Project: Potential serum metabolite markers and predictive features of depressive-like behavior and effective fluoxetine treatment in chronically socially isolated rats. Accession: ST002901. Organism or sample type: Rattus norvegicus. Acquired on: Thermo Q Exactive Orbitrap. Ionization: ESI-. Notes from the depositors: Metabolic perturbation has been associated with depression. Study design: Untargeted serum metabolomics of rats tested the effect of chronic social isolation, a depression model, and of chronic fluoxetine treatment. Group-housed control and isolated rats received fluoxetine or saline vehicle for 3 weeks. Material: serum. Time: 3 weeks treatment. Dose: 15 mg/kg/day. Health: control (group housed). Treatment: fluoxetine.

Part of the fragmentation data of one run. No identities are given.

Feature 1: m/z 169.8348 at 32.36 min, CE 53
mz_values = [152.7873, 140.6371, 134.8664, 128.3922, 107.0711, 105.4168, 63.5601]
intensity_values = [49, 44, 100, 48, 45, 43, 44]

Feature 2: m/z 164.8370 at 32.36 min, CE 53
mz_values = [91.9736, 58.2235, 55.8743, 53.5470, 51.5392]
intensity_values = [100, 86, 92, 72, 81]

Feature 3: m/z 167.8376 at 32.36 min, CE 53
mz_values = [132.8689, 110.1006, 89.0388]
intensity_values = [100, 63, 59]

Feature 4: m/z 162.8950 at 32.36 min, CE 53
mz_values = [150.8243, 133.3471, 127.7801, 94.1132, 81.1357, 54.8011]
intensity_values = [100, 87, 95, 95, 86, 91]

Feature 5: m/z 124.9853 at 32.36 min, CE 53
mz_values = [78.3164, 71.1969, 63.9079, 61.9882, 59.3785]
intensity_values = [58, 44, 54, 100, 49]

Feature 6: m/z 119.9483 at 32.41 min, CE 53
mz_values = [96.8095, 88.1650, 72.8922, 63.6716, 62.3719, 62.1605, 61.9883]
intensity_values = [6, 5, 5, 5, 5, 4, 100]

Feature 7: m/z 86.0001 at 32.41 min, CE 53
mz_values = [86.0000, 74.4751, 70.2677, 64.7181, 51.3734]
intensity_values = [100, 15, 15, 18, 15]

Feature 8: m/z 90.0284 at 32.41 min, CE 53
mz_values = [90.0285, 88.0378, 76.8776]
intensity_values = [100, 29, 33]

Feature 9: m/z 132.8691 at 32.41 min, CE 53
mz_values = [132.8689, 67.3310, 59.5356]
intensity_values = [100, 16, 16]

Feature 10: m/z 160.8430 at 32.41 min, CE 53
mz_values = [160.8438, 134.4638, 88.3731, 69.0241, 62.5720, 62.1005]
intensity_values = [100, 42, 39, 33, 35, 35]

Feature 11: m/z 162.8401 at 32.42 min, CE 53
mz_values = [162.8404, 90.3172, 77.7685, 61.9883, 55.9656, 55.8301, 53.5547]
intensity_values = [100, 45, 46, 72, 36, 33, 37]

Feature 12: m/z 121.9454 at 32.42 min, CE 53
mz_values = [110.6328, 82.9273, 72.3604, 70.6941, 61.9883, 52.1841, 50.8451]
intensity_values = [21, 22, 18, 18, 100, 19, 16]

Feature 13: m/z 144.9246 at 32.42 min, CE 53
mz_values = [116.9756, 98.1203, 91.5713, 90.4746, 86.1454, 62.8264, 62.6171, 60.6423, 56.3853, 55.6271]
intensity_values = [90, 89, 80, 81, 77, 88, 100, 76, 71, 77]

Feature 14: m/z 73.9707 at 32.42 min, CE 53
mz_values = [62.1183, 56.9843, 50.8573]
intensity_values = [92, 100, 99]

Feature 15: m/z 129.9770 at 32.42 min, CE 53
mz_values = [112.5561, 84.0284, 72.3166, 69.3998, 66.9087, 61.9882]
intensity_values = [69, 70, 63, 58, 54, 100]

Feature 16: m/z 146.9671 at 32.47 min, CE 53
mz_values = [112.0288, 102.3767, 77.3223, 72.0222, 66.7270, 61.9882]
intensity_values = [2, 2, 2, 2, 2, 100]

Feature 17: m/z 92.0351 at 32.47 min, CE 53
mz_values = [92.0353, 72.5042]
intensity_values = [100, 35]

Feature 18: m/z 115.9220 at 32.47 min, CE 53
mz_values = [103.6112, 59.9534, 57.1201, 56.5831, 51.7096]
intensity_values = [100, 82, 75, 72, 73]

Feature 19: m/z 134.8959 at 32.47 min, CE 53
mz_values = [134.8959, 119.1063, 99.9268, 71.0506]
intensity_values = [100, 23, 42, 24]

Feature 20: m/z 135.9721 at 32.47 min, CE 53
mz_values = [94.1226, 66.5962, 56.9250, 50.2230]
intensity_values = [97, 100, 87, 80]

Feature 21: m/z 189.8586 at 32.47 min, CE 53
mz_values = [175.4709, 167.1871, 158.6324, 83.3654, 80.4368, 70.4548, 61.9880, 57.1829, 52.2330, 50.5937]
intensity_values = [97, 75, 81, 79, 68, 76, 100, 60, 65, 63]

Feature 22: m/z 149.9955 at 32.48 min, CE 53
mz_values = [136.2639, 116.6894, 103.8593, 93.7696, 89.8341, 73.4655, 66.6308, 61.4321, 57.6681, 57.0387]
intensity_values = [100, 88, 92, 86, 83, 82, 78, 75, 76, 76]

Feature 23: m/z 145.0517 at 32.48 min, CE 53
mz_values = [97.9980, 95.8934, 91.9748, 89.8888, 89.8831, 70.0784, 50.0560]
intensity_values = [86, 89, 100, 83, 81, 92, 63]

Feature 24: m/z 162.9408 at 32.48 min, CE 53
mz_values = [97.3587, 83.5447, 81.4773, 72.3242, 63.4118, 61.9884, 50.0920]
intensity_values = [94, 65, 100, 72, 66, 94, 59]

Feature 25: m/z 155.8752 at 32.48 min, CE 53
mz_values = [128.3103, 107.8936, 99.2917, 89.3714, 85.3601, 85.3348, 83.7690, 77.3023, 75.1969, 57.9756]
intensity_values = [71, 69, 65, 63, 69, 72, 56, 77, 69, 100]

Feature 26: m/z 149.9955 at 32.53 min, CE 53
mz_values = [117.2675, 88.3237, 86.1469, 85.8211, 79.0967, 76.9492, 70.6537, 62.3682, 61.2097, 50.2612]
intensity_values = [100, 82, 83, 88, 86, 90, 78, 87, 85, 78]

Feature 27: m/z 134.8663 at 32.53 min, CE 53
mz_values = [134.8665, 103.9500, 97.0101, 50.9874]
intensity_values = [100, 23, 23, 19]

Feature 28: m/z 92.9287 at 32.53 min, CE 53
mz_values = [83.4984, 72.3890, 71.8360, 67.3483, 65.9983, 65.0145, 61.4992]
intensity_values = [85, 83, 94, 99, 78, 100, 87]

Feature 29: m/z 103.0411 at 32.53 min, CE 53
mz_values = [91.9725, 91.1375, 88.8129, 85.5765, 50.0916]
intensity_values = [100, 84, 95, 84, 76]

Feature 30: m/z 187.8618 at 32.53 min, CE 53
mz_values = [139.6286, 91.9752, 82.0359, 79.5884, 78.7199, 76.8321, 75.5755, 61.9882, 55.3639, 52.7183]
intensity_values = [58, 100, 59, 63, 56, 48, 58, 91, 48, 47]

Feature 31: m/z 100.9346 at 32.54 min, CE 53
mz_values = [91.0186, 69.9260]
intensity_values = [95, 100]

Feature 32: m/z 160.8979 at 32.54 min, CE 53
mz_values = [149.8137, 146.0016, 99.0792, 90.0859]
intensity_values = [100, 89, 94, 90]

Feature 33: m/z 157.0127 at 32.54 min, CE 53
mz_values = [113.8870, 104.6143, 97.3746, 91.9733, 85.1909, 62.2954, 60.1580, 53.1257]
intensity_values = [84, 84, 79, 100, 88, 80, 71, 65]

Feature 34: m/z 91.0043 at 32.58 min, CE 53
mz_values = [86.5685, 84.1637, 80.0364, 69.1406]
intensity_values = [100, 92, 88, 96]

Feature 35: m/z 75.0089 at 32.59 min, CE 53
mz_values = [75.0092, 70.9668, 70.6887, 63.6297, 53.5799]
intensity_values = [100, 29, 32, 28, 27]

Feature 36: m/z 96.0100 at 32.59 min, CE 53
mz_values = [96.0102, 69.7444, 68.8134, 68.0143, 50.0034]
intensity_values = [34, 26, 26, 100, 24]

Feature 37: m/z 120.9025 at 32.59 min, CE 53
mz_values = [110.8485, 63.9749, 59.5804, 55.1318]
intensity_values = [93, 79, 100, 80]

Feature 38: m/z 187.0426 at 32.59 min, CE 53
mz_values = [187.0425, 115.0219, 91.9766, 78.8818, 71.9772]
intensity_values = [91, 100, 77, 64, 58]

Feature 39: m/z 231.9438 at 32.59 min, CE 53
mz_values = [91.9746, 84.9385, 62.0582, 61.9883]
intensity_values = [57, 36, 37, 100]

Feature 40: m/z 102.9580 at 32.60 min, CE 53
mz_values = [87.2447, 65.9196, 52.7622]
intensity_values = [100, 99, 86]

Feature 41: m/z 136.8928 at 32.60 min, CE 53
mz_values = [98.2109, 82.4538, 68.9594, 54.2209]
intensity_values = [96, 93, 100, 84]

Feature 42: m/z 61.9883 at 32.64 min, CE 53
mz_values = [61.9883]
intensity_values = [100]

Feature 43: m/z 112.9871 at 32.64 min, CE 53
mz_values = [94.2709, 71.7683, 68.9958, 63.6497, 63.0745, 58.7797, 55.5271]
intensity_values = [10, 10, 100, 10, 8, 9, 9]

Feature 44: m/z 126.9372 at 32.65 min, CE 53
mz_values = [88.7090, 82.9466, 81.2056, 64.1650, 60.1058, 58.3905, 56.1165]
intensity_values = [31, 100, 39, 33, 30, 29, 28]

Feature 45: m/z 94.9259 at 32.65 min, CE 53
mz_values = [90.3201, 54.0492]
intensity_values = [94, 100]

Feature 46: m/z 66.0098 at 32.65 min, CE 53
mz_values = [66.0098, 52.4246]
intensity_values = [100, 5]

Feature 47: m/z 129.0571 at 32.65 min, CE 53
mz_values = [84.9436, 77.8715, 56.0412, 53.9490]
intensity_values = [100, 39, 36, 36]

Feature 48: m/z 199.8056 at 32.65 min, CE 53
mz_values = [190.6348, 141.1414, 93.8362, 93.5786, 91.9755, 90.2103, 73.9128, 73.2474, 71.4766, 50.2271]
intensity_values = [95, 71, 66, 64, 100, 68, 72, 68, 67, 59]

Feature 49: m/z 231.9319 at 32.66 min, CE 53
mz_values = [228.0196, 87.9554, 61.9883, 57.9371, 56.0778]
intensity_values = [46, 46, 100, 38, 34]

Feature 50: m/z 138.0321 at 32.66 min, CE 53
mz_values = [135.6223, 122.6680, 111.0989, 86.9328, 65.0407, 57.2283, 51.1432]
intensity_values = [95, 77, 100, 88, 84, 74, 63]

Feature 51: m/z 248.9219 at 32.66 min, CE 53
mz_values = [216.8376, 132.6225, 90.2737, 66.1206, 59.3624, 51.0416]
intensity_values = [97, 96, 88, 100, 85, 85]

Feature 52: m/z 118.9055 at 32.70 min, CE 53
mz_values = [108.7660, 102.4837, 101.1387, 79.5304, 61.8683, 59.3753]
intensity_values = [94, 100, 83, 77, 79, 73]

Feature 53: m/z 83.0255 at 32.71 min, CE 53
mz_values = [83.0256, 80.5769, 64.4505, 63.0528, 56.7441, 54.1287, 52.0975, 51.4358, 50.9433, 50.2466]
intensity_values = [100, 60, 55, 58, 44, 48, 43, 51, 48, 42]

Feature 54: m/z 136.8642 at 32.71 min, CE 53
mz_values = [136.8646, 128.0020, 127.9836]
intensity_values = [100, 56, 54]

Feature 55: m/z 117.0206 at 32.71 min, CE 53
mz_values = [99.9268, 89.9213, 73.9489]
intensity_values = [100, 15, 13]

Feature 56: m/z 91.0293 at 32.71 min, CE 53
mz_values = [69.0382, 64.1042, 61.4280, 53.2881, 51.0542]
intensity_values = [100, 92, 91, 93, 88]

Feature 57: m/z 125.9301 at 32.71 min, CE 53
mz_values = [116.5412, 85.2308, 78.0395, 69.4669, 64.7245, 63.6621, 60.4106]
intensity_values = [97, 100, 75, 73, 76, 70, 68]

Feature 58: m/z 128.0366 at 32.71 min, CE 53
mz_values = [110.6854, 109.1578, 104.3855, 66.8040, 62.8249, 51.6227]
intensity_values = [98, 84, 100, 82, 81, 85]

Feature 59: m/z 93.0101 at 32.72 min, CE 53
mz_values = [93.0101, 65.0144]
intensity_values = [100, 43]

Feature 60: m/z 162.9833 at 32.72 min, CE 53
mz_values = [137.9006, 67.9700, 61.9883, 57.0288]
intensity_values = [70, 69, 100, 57]

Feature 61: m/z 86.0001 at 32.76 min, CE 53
mz_values = [81.8498]
intensity_values = [100]

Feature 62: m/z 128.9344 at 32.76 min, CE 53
mz_values = [124.6702, 84.9437, 75.9674, 55.6844]
intensity_values = [63, 100, 64, 63]

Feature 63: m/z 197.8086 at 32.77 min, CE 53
mz_values = [190.1451, 167.0988, 162.8404, 154.0436]
intensity_values = [78, 63, 100, 85]

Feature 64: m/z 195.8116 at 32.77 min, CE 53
mz_values = [195.8123, 160.8434, 140.1628, 118.0143, 93.1296]
intensity_values = [55, 100, 36, 37, 32]

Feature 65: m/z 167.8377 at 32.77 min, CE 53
mz_values = [141.0338, 132.8692, 122.4184, 112.7358, 101.9185, 100.1737, 54.7290, 54.5905, 50.7315]
intensity_values = [57, 100, 46, 61, 42, 46, 39, 41, 35]

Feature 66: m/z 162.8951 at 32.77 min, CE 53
mz_values = [143.6703, 109.8063, 105.2825, 91.9778, 89.7188, 61.4248]
intensity_values = [82, 80, 72, 100, 89, 65]

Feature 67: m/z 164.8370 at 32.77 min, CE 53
mz_values = [136.1759, 124.7773, 56.7213, 55.2598, 50.8815]
intensity_values = [100, 97, 97, 87, 84]

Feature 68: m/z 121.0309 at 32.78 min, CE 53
mz_values = [84.5162, 80.3067, 74.0814, 65.9994, 63.3337, 62.1180, 62.0010, 59.8289, 52.7552]
intensity_values = [87, 75, 100, 64, 83, 73, 72, 73, 72]

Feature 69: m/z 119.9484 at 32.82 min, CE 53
mz_values = [88.0628, 80.4352, 79.2640, 69.9931, 61.9883, 59.2778, 57.2787, 51.2154]
intensity_values = [6, 6, 6, 6, 100, 6, 7, 5]

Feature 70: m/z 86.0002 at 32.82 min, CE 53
mz_values = [86.0002, 75.7095, 75.4284, 72.9654, 71.1821, 58.8161, 55.3788]
intensity_values = [100, 31, 31, 29, 35, 28, 37]

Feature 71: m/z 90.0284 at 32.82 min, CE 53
mz_values = [90.0286, 75.5628]
intensity_values = [100, 24]

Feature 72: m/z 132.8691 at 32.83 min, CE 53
mz_values = [132.8691, 99.2349, 83.5570, 72.1954, 60.4324, 59.2391]
intensity_values = [100, 22, 17, 14, 15, 19]

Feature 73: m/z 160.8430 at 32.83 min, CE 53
mz_values = [160.8434, 111.2346, 106.9102, 96.7904, 76.7325, 70.1595]
intensity_values = [100, 46, 51, 49, 42, 43]

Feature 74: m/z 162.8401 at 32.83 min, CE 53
mz_values = [159.5054, 56.5892, 55.2125]
intensity_values = [100, 82, 71]

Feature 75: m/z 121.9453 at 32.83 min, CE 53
mz_values = [107.6846, 87.7260, 80.5805, 71.9575, 61.9883, 55.6944, 53.8713, 51.5846]
intensity_values = [15, 14, 13, 13, 100, 14, 13, 14]

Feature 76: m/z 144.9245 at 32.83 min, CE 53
mz_values = [122.0620, 103.4543, 75.4845, 56.1388, 53.8563, 53.7724]
intensity_values = [91, 100, 87, 81, 79, 84]

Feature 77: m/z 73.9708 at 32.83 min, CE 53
mz_values = [53.2417, 52.7673]
intensity_values = [100, 87]

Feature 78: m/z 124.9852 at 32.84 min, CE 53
mz_values = [87.3980, 77.4631, 74.9423, 61.9882, 61.0932, 59.4383, 53.2968, 51.3423]
intensity_values = [55, 61, 72, 100, 52, 53, 61, 50]

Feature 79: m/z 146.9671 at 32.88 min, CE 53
mz_values = [95.6126, 85.7808, 76.0083, 61.9883, 51.9271, 51.3844]
intensity_values = [3, 2, 3, 100, 2, 2]

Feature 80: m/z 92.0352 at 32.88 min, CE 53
mz_values = [92.0353, 87.8009, 83.3111, 77.8018, 64.3856, 63.8468, 63.1129, 57.3316]
intensity_values = [100, 37, 36, 35, 37, 33, 35, 31]

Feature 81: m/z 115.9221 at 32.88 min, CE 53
mz_values = [87.8672, 75.9281, 58.3174]
intensity_values = [100, 93, 78]

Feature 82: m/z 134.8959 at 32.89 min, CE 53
mz_values = [134.8958, 99.9268, 83.0828, 51.0578]
intensity_values = [100, 51, 22, 18]

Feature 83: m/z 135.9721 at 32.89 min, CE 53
mz_values = [123.4491, 116.4243, 78.8651, 76.9513, 51.3890]
intensity_values = [100, 76, 76, 77, 65]

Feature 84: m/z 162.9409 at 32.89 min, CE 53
mz_values = [160.6822, 106.1609, 98.1166, 77.7616, 73.6025, 64.6066, 51.6190, 50.9340]
intensity_values = [100, 93, 97, 81, 81, 74, 68, 68]

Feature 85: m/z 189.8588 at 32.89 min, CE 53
mz_values = [154.8463, 139.2695, 119.9652, 117.3346, 67.4875, 63.3386, 61.9883, 56.5556, 50.7137]
intensity_values = [93, 87, 84, 100, 81, 81, 70, 69, 67]

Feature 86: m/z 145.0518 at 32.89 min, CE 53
mz_values = [142.2407, 127.3118, 120.7605, 115.3132, 58.5052, 56.6712, 56.2524, 53.0596]
intensity_values = [92, 100, 84, 92, 99, 73, 78, 80]

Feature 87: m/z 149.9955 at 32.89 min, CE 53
mz_values = [129.3037, 119.9726, 107.6719, 103.7680, 103.2007, 92.0918, 59.0701, 56.5624, 55.7931, 53.6087]
intensity_values = [97, 91, 100, 82, 87, 89, 76, 91, 83, 86]

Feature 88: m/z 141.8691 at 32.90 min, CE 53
mz_values = [123.8580, 87.9577, 78.3856]
intensity_values = [99, 100, 95]

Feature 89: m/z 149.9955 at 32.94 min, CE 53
mz_values = [149.9958, 139.7600, 133.5240, 112.5874, 110.7263, 106.2158, 106.0060, 102.6519, 97.3659, 73.5243]
intensity_values = [100, 43, 44, 45, 46, 43, 99, 50, 44, 43]

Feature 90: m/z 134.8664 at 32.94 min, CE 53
mz_values = [134.8669, 124.1308, 66.9347]
intensity_values = [100, 15, 12]

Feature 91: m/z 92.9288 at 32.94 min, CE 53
mz_values = [92.9289, 75.2847, 65.7198, 65.0146, 50.7276]
intensity_values = [100, 54, 61, 72, 64]

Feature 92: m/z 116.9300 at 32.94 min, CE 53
mz_values = [116.9300, 99.9270, 94.0061, 73.5620, 72.7637, 63.7913, 56.3369]
intensity_values = [97, 100, 22, 20, 19, 20, 18]

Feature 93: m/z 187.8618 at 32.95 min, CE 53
mz_values = [170.7266, 141.8698, 107.3315, 95.0540, 94.8022, 63.1562, 61.9885, 60.4182]
intensity_values = [89, 81, 75, 76, 93, 70, 100, 71]

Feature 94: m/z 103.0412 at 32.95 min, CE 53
mz_values = [91.9732, 69.0564, 57.2386, 54.0814]
intensity_values = [100, 95, 70, 87]

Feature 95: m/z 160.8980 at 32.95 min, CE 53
mz_values = [149.2601, 140.4696, 132.7997, 116.1733, 100.4654, 91.7975, 63.9667, 58.1059, 55.8273, 55.0414]
intensity_values = [93, 84, 90, 97, 89, 100, 72, 77, 72, 77]

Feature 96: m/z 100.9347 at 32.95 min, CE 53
mz_values = [99.1584, 91.2019, 70.8031, 58.0774]
intensity_values = [96, 95, 100, 77]

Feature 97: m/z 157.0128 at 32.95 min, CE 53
mz_values = [118.6888, 92.7186, 83.3170, 81.1878, 74.5178, 66.5382, 58.0455]
intensity_values = [82, 100, 74, 80, 66, 67, 68]

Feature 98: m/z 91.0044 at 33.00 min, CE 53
mz_values = [78.2206, 71.5796]
intensity_values = [100, 89]

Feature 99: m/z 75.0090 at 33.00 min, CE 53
mz_values = [75.0090, 65.4571, 57.9730, 54.8235, 54.3967]
intensity_values = [100, 29, 25, 26, 28]

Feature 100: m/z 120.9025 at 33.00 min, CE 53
mz_values = [109.6811, 77.7732, 72.5324, 69.4196, 60.1261, 56.8682, 50.7507]
intensity_values = [100, 78, 95, 82, 86, 83, 70]
